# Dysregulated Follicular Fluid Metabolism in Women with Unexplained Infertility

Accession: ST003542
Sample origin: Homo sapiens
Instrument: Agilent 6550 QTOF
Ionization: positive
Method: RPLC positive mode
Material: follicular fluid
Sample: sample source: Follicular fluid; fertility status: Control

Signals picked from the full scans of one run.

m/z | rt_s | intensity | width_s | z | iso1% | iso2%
691.3860 | 410 | 1.2e4 | 14 | - | - | -
364.1293 | 410 | 3.8e3 | 11 | - | - | -
175.0938 | 410 | 3.7e3 | 20 | - | - | -
711.2856 | 413 | 1.6e4 | 11 | - | - | -
705.2729 | 413 | 8.8e3 | 14 | - | - | -
219.1205 | 413 | 8.2e3 | 68 | - | - | -
331.1705 | 413 | 6.9e3 | 93 | - | - | -
197.1062 | 413 | 5.1e3 | 44 | - | - | -
630.3604 | 413 | 4.9e3 | 11 | - | - | -
347.1631 | 413 | 4.5e3 | 17 | - | - | -
283.1711 | 413 | 3.9e3 | 65 | - | - | -
230.1105 | 413 | 3.3e3 | 20 | - | - | -
501.2770 | 413 | 2.7e3 | 19 | - | - | -
490.3150 | 416 | 3.1e4 | 14 | - | - | -
293.1401 | 416 | 1.8e4 | 11 | - | - | -
285.1579 | 416 | 1.7e4 | 19 | 2 | 31 | -
296.1481 | 416 | 1.3e4 | 14 | - | - | -
274.1658 | 416 | 1.2e4 | 11 | - | - | -
495.2697 | 416 | 7.7e3 | 20 | - | - | -
666.3810 | 416 | 7.2e3 | 11 | - | - | -
534.2769 | 416 | 6.4e3 | 19 | 1 | 54 | -
391.2198 | 416 | 5.3e3 | 31 | - | - | -
636.3842 | 416 | 4.7e3 | 23 | - | - | -
393.0805 | 416 | 4.7e3 | 31 | - | - | -
798.4593 | 419 | 3.1e4 | 22 | 1 | 33 | -
634.3709 | 419 | 2.1e4 | 19 | 2 | 51 | -
412.2797 | 419 | 1.2e4 | 25 | 1 | 31 | -
562.3697 | 419 | 1.2e4 | 16 | - | - | -
529.3145 | 419 | 9.5e3 | 14 | - | - | -
281.1851 | 419 | 8.7e3 | 22 | - | - | -
254.2441 | 419 | 7.1e3 | 25 | - | - | -
478.2919 | 419 | 6.8e3 | 28 | - | - | -
286.2119 | 419 | 6.3e3 | 38 | - | - | -
285.2858 | 419 | 6.3e3 | 22 | - | - | -
423.1936 | 419 | 5.3e3 | 22 | - | - | -
661.3334 | 419 | 4.6e3 | 11 | - | - | -
448.2977 | 419 | 4.6e3 | 22 | - | - | -
386.2832 | 419 | 4.6e3 | 41 | - | - | -
642.3552 | 419 | 4.5e3 | 17 | - | - | -
399.7331 | 419 | 3.8e3 | 22 | - | - | -
394.3049 | 419 | 3.7e3 | 14 | - | - | -
500.3721 | 419 | 3.4e3 | 11 | - | - | -
581.3713 | 419 | 3.1e3 | 11 | - | - | -
847.4403 | 421 | 3.8e4 | 17 | 1 | 36 | 11
115.0524 | 421 | 3.0e4 | 71 | - | - | -
299.2320 | 421 | 2.7e4 | 33 | 1 | 26 | -
240.2286 | 421 | 2.1e4 | 25 | - | - | -
318.2944 | 421 | 2.0e4 | 27 | - | - | -
551.2973 | 421 | 1.3e4 | 14 | - | - | -
448.3364 | 421 | 1.3e4 | 27 | 1 | 31 | -
695.3367 | 421 | 1.3e4 | 30 | 1 | 56 | -
343.2899 | 421 | 1.2e4 | 22 | - | - | -
430.3243 | 421 | 1.1e4 | 27 | - | - | -
421.7461 | 421 | 1.1e4 | 19 | 2 | 51 | -
576.3860 | 421 | 9.4e3 | 17 | - | - | -
689.3184 | 421 | 9.4e3 | 25 | 1 | 48 | 45
343.1489 | 421 | 9.0e3 | 27 | - | - | -
412.3130 | 421 | 8.6e3 | 14 | - | - | -
209.1280 | 421 | 8.6e3 | 33 | - | - | -
724.4255 | 421 | 7.9e3 | 11 | - | - | -
561.3609 | 421 | 7.2e3 | 22 | - | - | -
574.3715 | 421 | 6.8e3 | 11 | - | - | -
944.5716 | 421 | 6.2e3 | 14 | 2 | 107 | -
870.5132 | 421 | 5.9e3 | 11 | - | - | -
424.2244 | 421 | 5.9e3 | 22 | - | - | -
414.2328 | 421 | 5.7e3 | 11 | - | - | -
484.2858 | 421 | 5.4e3 | 13 | - | - | -
116.0585 | 421 | 5.4e3 | 56 | - | - | -
233.1863 | 421 | 5.1e3 | 47 | - | - | -
139.1204 | 421 | 4.5e3 | 24 | - | - | -
319.1844 | 421 | 4.2e3 | 22 | - | - | -
492.2729 | 421 | 3.9e3 | 17 | - | - | -
941.5635 | 421 | 3.8e3 | 11 | 2 | 122 | -
626.3802 | 421 | 3.8e3 | 14 | - | - | -
257.2214 | 421 | 3.7e3 | 19 | - | - | -
432.7368 | 421 | 3.2e3 | 11 | - | - | -
281.2217 | 424 | 1.1e4 | 38 | - | - | -
413.2325 | 424 | 9.3e3 | 27 | 2 | 42 | -
825.4588 | 424 | 7.0e3 | 19 | - | - | -
165.0674 | 424 | 4.1e3 | 41 | - | - | -
627.3776 | 424 | 3.2e3 | 11 | - | - | -
167.0812 | 424 | 3.1e3 | 30 | - | - | -
369.2295 | 426 | 1.7e4 | 11 | - | - | -
735.4101 | 426 | 8.0e3 | 16 | - | - | -
755.3093 | 426 | 7.6e3 | 14 | - | - | -
734.4187 | 426 | 6.6e3 | 11 | - | - | -
535.0273 | 426 | 6.3e3 | 16 | - | - | -
749.2905 | 426 | 5.7e3 | 11 | - | - | -
386.1428 | 426 | 4.2e3 | 11 | - | - | -
223.1440 | 426 | 4.1e3 | 36 | - | - | -
241.6340 | 426 | 2.3e3 | 19 | - | - | -
534.3406 | 429 | 3.5e4 | 11 | 1 | 25 | -
313.2106 | 429 | 2.9e4 | 30 | - | - | -
318.1623 | 429 | 2.3e4 | 11 | 2 | 24 | -
700.3982 | 429 | 2.0e4 | 11 | 1 | 30 | -
539.2971 | 429 | 7.5e3 | 11 | - | - | -
606.3953 | 429 | 6.5e3 | 19 | - | - | -
157.0983 | 429 | 6.5e3 | 83 | - | - | -
241.1523 | 429 | 5.3e3 | 41 | - | - | -
185.1293 | 429 | 4.6e3 | 41 | - | - | -
